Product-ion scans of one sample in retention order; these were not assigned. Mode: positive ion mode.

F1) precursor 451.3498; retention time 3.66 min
|| Mass || RA ||
|| 451.347 || 1.000 ||
|| 392.301 || 0.087 ||
|| 392.290 || 0.043 ||
|| 377.188 || 0.057 ||
|| 348.320 || 0.177 ||
|| 280.171 || 0.049 ||
|| 88.116 || 0.044 ||
|| 84.084 || 0.033 ||
|| 60.083 || 0.110 ||
|| 59.064 || 0.325 ||

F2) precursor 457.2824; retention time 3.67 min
|| Mass || RA ||
|| 457.285 || 0.956 ||
|| 401.225 || 0.133 ||
|| 397.291 || 1.000 ||
|| 345.157 || 0.072 ||
|| 341.226 || 0.075 ||
|| 337.238 || 0.337 ||
|| 323.223 || 0.664 ||
|| 285.173 || 0.099 ||
|| 173.042 || 0.138 ||
|| 88.111 || 0.057 ||

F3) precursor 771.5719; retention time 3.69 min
|| Mass || RA ||
|| 771.560 || 0.210 ||
|| 413.266 || 1.000 ||
|| 381.295 || 0.053 ||

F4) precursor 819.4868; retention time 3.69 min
|| Mass || RA ||
|| 819.490 || 0.470 ||
|| 742.440 || 1.000 ||
|| 524.274 || 0.108 ||
|| 429.239 || 0.439 ||
|| 306.109 || 0.061 ||
|| 219.173 || 0.075 ||

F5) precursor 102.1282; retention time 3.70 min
|| Mass || RA ||
|| 102.129 || 1.000 ||
|| 60.084 || 0.337 ||
|| 60.048 || 0.401 ||
|| 59.901 || 0.010 ||
|| 58.067 || 0.015 ||

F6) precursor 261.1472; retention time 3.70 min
|| Mass || RA ||
|| 201.101 || 0.310 ||
|| 201.054 || 0.517 ||
|| 201.020 || 0.258 ||
|| 189.109 || 0.201 ||
|| 159.998 || 0.208 ||
|| 159.028 || 0.184 ||
|| 141.038 || 0.603 ||
|| 140.968 || 0.325 ||
|| 99.981 || 0.456 ||
|| 98.978 || 1.000 ||

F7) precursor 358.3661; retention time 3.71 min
|| Mass || RA ||
|| 358.368 || 1.000 ||
|| 341.354 || 0.036 ||
|| 341.120 || 0.025 ||
|| 341.094 || 0.859 ||
|| 340.363 || 0.036 ||
|| 298.318 || 0.032 ||
|| 229.039 || 0.038 ||
|| 152.059 || 0.040 ||
|| 91.059 || 0.024 ||
|| 88.110 || 0.043 ||

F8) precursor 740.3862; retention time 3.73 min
|| Mass || RA ||
|| 740.390 || 1.000 ||
|| 699.254 || 0.040 ||
|| 680.370 || 0.113 ||
|| 680.303 || 0.025 ||
|| 620.369 || 0.019 ||
|| 620.339 || 0.030 ||
|| 619.345 || 0.012 ||
|| 414.269 || 0.025 ||
|| 350.351 || 0.015 ||
|| 88.114 || 0.125 ||

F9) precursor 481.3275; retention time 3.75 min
|| Mass || RA ||
|| 481.330 || 0.208 ||
|| 463.311 || 0.079 ||
|| 421.274 || 0.136 ||
|| 327.289 || 1.000 ||
|| 257.003 || 0.034 ||
|| 169.025 || 0.031 ||
|| 113.004 || 0.034 ||
|| 89.116 || 0.105 ||
|| 88.112 || 0.100 ||
|| 71.087 || 0.034 ||

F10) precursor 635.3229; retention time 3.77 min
|| Mass || RA ||
|| 635.326 || 1.000 ||
|| 579.263 || 0.225 ||
|| 573.173 || 0.035 ||
|| 523.199 || 0.183 ||
|| 467.137 || 0.102 ||
|| 361.099 || 0.045 ||
|| 335.174 || 0.030 ||
|| 271.209 || 0.031 ||
|| 219.172 || 0.035 ||
|| 163.114 || 0.027 ||

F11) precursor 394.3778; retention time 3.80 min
|| Mass || RA ||
|| 394.377 || 0.858 ||
|| 282.168 || 0.060 ||
|| 195.124 || 0.148 ||
|| 170.043 || 0.053 ||
|| 169.041 || 0.084 ||
|| 152.031 || 0.182 ||
|| 151.029 || 0.382 ||
|| 150.026 || 0.424 ||
|| 149.023 || 0.347 ||
|| 59.063 || 1.000 ||

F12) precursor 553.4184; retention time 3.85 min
|| Mass || RA ||
|| 553.415 || 1.000 ||
|| 500.444 || 0.026 ||
|| 493.348 || 0.085 ||
|| 493.267 || 0.013 ||
|| 493.244 || 0.020 ||
|| 475.335 || 0.018 ||
|| 377.347 || 0.014 ||
|| 321.094 || 0.022 ||
|| 184.075 || 0.014 ||
|| 59.063 || 0.147 ||

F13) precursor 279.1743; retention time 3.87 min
|| Mass || RA ||
|| 219.091 || 0.213 ||
|| 219.055 || 0.166 ||
|| 205.085 || 0.028 ||
|| 201.046 || 0.213 ||
|| 159.033 || 0.826 ||
|| 158.996 || 0.262 ||
|| 149.023 || 0.400 ||
|| 98.976 || 1.000 ||
|| 88.113 || 0.081 ||
|| 54.988 || 0.025 ||

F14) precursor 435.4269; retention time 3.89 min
|| Mass || RA ||
|| 435.431 || 0.936 ||
|| 418.156 || 0.297 ||
|| 379.106 || 0.330 ||
|| 352.194 || 0.306 ||
|| 348.329 || 0.206 ||
|| 229.003 || 1.000 ||
|| 183.040 || 0.401 ||
|| 165.030 || 0.301 ||
|| 100.112 || 0.523 ||
|| 88.113 || 0.480 ||

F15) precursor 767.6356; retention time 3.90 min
|| Mass || RA ||
|| 767.632 || 0.655 ||
|| 750.606 || 0.309 ||
|| 483.352 || 1.000 ||
|| 291.215 || 0.042 ||
|| 233.174 || 0.057 ||
|| 175.132 || 0.074 ||
|| 117.091 || 0.048 ||

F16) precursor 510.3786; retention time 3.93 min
|| Mass || RA ||
|| 493.352 || 0.098 ||
|| 492.342 || 0.085 ||
|| 475.338 || 0.096 ||
|| 459.344 || 0.306 ||
|| 433.330 || 1.000 ||
|| 417.335 || 0.272 ||
|| 317.284 || 0.070 ||
|| 184.072 || 0.297 ||
|| 153.053 || 0.176 ||
|| 88.114 || 0.272 ||

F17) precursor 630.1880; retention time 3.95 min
|| Mass || RA ||
|| 630.190 || 1.000 ||
|| 447.115 || 0.239 ||
|| 431.087 || 0.153 ||
|| 373.099 || 0.681 ||
|| 372.101 || 0.212 ||
|| 371.099 || 0.388 ||
|| 357.067 || 0.564 ||
|| 356.069 || 0.201 ||
|| 355.069 || 0.325 ||
|| 223.062 || 0.187 ||

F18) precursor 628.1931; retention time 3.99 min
|| Mass || RA ||
|| 628.190 || 0.782 ||
|| 445.124 || 0.220 ||
|| 429.088 || 0.144 ||
|| 371.101 || 1.000 ||
|| 355.069 || 0.840 ||
|| 341.014 || 0.193 ||
|| 281.050 || 0.197 ||
|| 266.999 || 0.226 ||
|| 223.063 || 0.246 ||
|| 207.031 || 0.091 ||

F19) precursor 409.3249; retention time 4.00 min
|| Mass || RA ||
|| 409.327 || 0.688 ||
|| 392.286 || 0.912 ||
|| 391.277 || 0.038 ||
|| 280.162 || 0.114 ||
|| 279.158 || 0.077 ||
|| 168.038 || 0.100 ||
|| 167.032 || 0.160 ||
|| 150.026 || 0.490 ||
|| 149.023 || 1.000 ||
|| 71.087 || 0.031 ||

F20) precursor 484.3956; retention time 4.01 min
|| Mass || RA ||
|| 467.383 || 0.504 ||
|| 467.350 || 0.252 ||
|| 467.318 || 0.126 ||
|| 424.296 || 0.240 ||
|| 364.263 || 1.000 ||
|| 145.099 || 0.070 ||
|| 88.112 || 0.820 ||

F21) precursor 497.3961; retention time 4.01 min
|| Mass || RA ||
|| 453.247 || 0.648 ||
|| 437.347 || 0.299 ||
|| 437.315 || 0.524 ||
|| 437.189 || 0.225 ||
|| 415.276 || 1.000 ||
|| 377.195 || 0.278 ||
|| 293.207 || 0.184 ||
|| 185.075 || 0.195 ||
|| 184.076 || 0.558 ||
|| 59.062 || 0.764 ||

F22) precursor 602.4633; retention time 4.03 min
|| Mass || RA ||
|| 602.465 || 1.000 ||
|| 600.569 || 0.031 ||
|| 585.451 || 0.037 ||
|| 585.427 || 0.037 ||
|| 543.334 || 0.091 ||
|| 415.238 || 0.031 ||
|| 212.137 || 0.056 ||
|| 212.118 || 0.041 ||
|| 146.982 || 0.028 ||
|| 88.112 || 0.225 ||

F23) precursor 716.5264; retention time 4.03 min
|| Mass || RA ||
|| 716.527 || 1.000 ||
|| 699.465 || 0.030 ||
|| 699.359 || 0.081 ||
|| 565.305 || 0.039 ||
|| 563.262 || 0.033 ||
|| 391.284 || 0.094 ||
|| 326.341 || 0.114 ||
|| 177.091 || 0.178 ||
|| 167.033 || 0.019 ||
|| 149.023 || 0.031 ||

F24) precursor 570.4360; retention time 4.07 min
|| Mass || RA ||
|| 570.435 || 1.000 ||
|| 553.475 || 0.024 ||
|| 535.481 || 0.053 ||
|| 517.455 || 0.024 ||
|| 510.248 || 0.022 ||
|| 489.467 || 0.032 ||
|| 413.269 || 0.013 ||
|| 371.207 || 0.103 ||
|| 177.090 || 0.490 ||
|| 133.066 || 0.034 ||

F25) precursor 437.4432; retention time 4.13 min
|| Mass || RA ||
|| 437.448 || 0.126 ||
|| 392.288 || 1.000 ||
|| 391.285 || 0.085 ||
|| 350.345 || 0.082 ||
|| 280.162 || 0.096 ||
|| 262.151 || 0.064 ||
|| 167.035 || 0.128 ||
|| 150.026 || 0.300 ||
|| 149.023 || 0.592 ||
|| 88.113 || 0.235 ||

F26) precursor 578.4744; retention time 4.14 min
|| Mass || RA ||
|| 578.476 || 0.778 ||
|| 561.490 || 0.035 ||
|| 479.372 || 1.000 ||
|| 461.360 || 0.118 ||
|| 419.351 || 0.199 ||
|| 391.322 || 0.056 ||
|| 307.227 || 0.054 ||
|| 293.211 || 0.056 ||
|| 279.196 || 0.041 ||
|| 100.112 || 0.083 ||

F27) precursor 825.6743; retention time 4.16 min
|| Mass || RA ||
|| 825.673 || 0.807 ||
|| 808.647 || 0.356 ||
|| 541.393 || 1.000 ||
|| 349.258 || 0.028 ||
|| 291.217 || 0.047 ||
|| 233.174 || 0.066 ||
|| 175.133 || 0.076 ||
|| 117.092 || 0.039 ||

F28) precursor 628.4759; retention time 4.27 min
|| Mass || RA ||
|| 628.471 || 1.000 ||
|| 611.431 || 0.073 ||
|| 569.357 || 0.173 ||
|| 423.389 || 0.014 ||
|| 415.233 || 0.058 ||
|| 238.155 || 0.016 ||
|| 177.091 || 0.296 ||
|| 133.066 || 0.026 ||
|| 119.084 || 0.010 ||
|| 104.108 || 0.015 ||

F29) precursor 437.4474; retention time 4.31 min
|| Mass || RA ||
|| 437.446 || 0.437 ||
|| 392.288 || 1.000 ||
|| 377.274 || 0.203 ||
|| 350.342 || 0.100 ||
|| 280.162 || 0.118 ||
|| 167.034 || 0.144 ||
|| 150.027 || 0.308 ||
|| 149.023 || 0.759 ||
|| 100.113 || 0.184 ||
|| 88.114 || 0.436 ||

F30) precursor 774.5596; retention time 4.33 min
|| Mass || RA ||
|| 774.558 || 0.958 ||
|| 756.549 || 1.000 ||
|| 184.073 || 0.230 ||

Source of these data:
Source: Rattus norvegicus
Sample: time: 106 week of age; material: plasma; method: RP LC-QTOF; sex: Female; treatment: untrained control; strain: high responder to training (HRT)
Study: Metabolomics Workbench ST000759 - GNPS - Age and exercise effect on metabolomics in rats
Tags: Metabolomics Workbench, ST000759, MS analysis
